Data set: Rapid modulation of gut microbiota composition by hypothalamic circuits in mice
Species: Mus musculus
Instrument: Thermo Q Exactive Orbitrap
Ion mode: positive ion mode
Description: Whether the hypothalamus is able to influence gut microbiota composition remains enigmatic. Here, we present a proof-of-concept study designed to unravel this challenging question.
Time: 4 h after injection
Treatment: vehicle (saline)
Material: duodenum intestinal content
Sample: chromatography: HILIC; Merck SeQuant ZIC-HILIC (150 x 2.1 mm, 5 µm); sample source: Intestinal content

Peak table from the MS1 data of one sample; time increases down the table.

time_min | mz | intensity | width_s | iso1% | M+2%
12.18 | 62.060 | 6.3e5 | 42 | - | -
12.18 | 114.062 | 3.1e5 | 45 | - | -
12.18 | 75.057 | 1.9e5 | 45 | - | -
12.18 | 75.055 | 1.9e5 | 16 | - | -
12.18 | 148.043 | 1.6e5 | 29 | - | -
12.18 | 168.066 | 8.6e4 | 35 | - | -
12.18 | 197.092 | 7.4e4 | 29 | - | -
12.18 | 160.133 | 6.7e4 | 100 | - | -
12.18 | 145.069 | 6.0e4 | 142 | - | -
12.18 | 172.133 | 4.7e4 | 32 | - | -
12.18 | 238.099 | 4.7e4 | 93 | - | -
12.18 | 353.268 | 4.1e4 | 32 | - | -
12.18 | 179.082 | 4.0e4 | 55 | - | -
12.18 | 117.068 | 3.8e4 | 29 | - | -
12.18 | 105.110 | 3.6e4 | 35 | - | -
12.24 | 527.159 | 8.3e5 | 13 | 20 | -
12.24 | 134.081 | 3.1e5 | 32 | - | -
12.24 | 221.113 | 2.8e5 | 13 | - | -
12.24 | 121.076 | 2.1e5 | 84 | - | -
12.24 | 81.042 | 1.3e5 | 29 | - | -
12.24 | 127.039 | 9.9e4 | 51 | - | -
12.24 | 595.145 | 9.6e4 | 10 | - | -
12.24 | 73.076 | 8.6e4 | 19 | - | -
12.24 | 179.104 | 8.4e4 | 42 | - | -
12.24 | 388.254 | 5.7e4 | 84 | - | -
12.24 | 159.092 | 5.3e4 | 94 | - | -
12.24 | 396.311 | 5.0e4 | 77 | - | -
12.24 | 166.123 | 3.8e4 | 97 | - | -
12.34 | 253.122 | 7.5e4 | 13 | - | -
12.40 | 319.161 | 1.3e5 | 19 | - | -
12.40 | 266.123 | 1.1e5 | 32 | - | -
12.40 | 349.054 | 6.5e4 | 13 | - | -
12.40 | 211.108 | 4.9e4 | 32 | - | -
12.40 | 407.265 | 4.2e4 | 16 | - | -
12.40 | 135.055 | 3.1e4 | 16 | - | -
12.45 | 247.165 | 1.8e5 | 16 | - | -
12.45 | 107.967 | 1.6e5 | 64 | - | -
12.45 | 229.118 | 1.3e5 | 39 | - | -
12.45 | 205.082 | 9.8e4 | 23 | - | -
12.45 | 212.104 | 9.8e4 | 13 | - | -
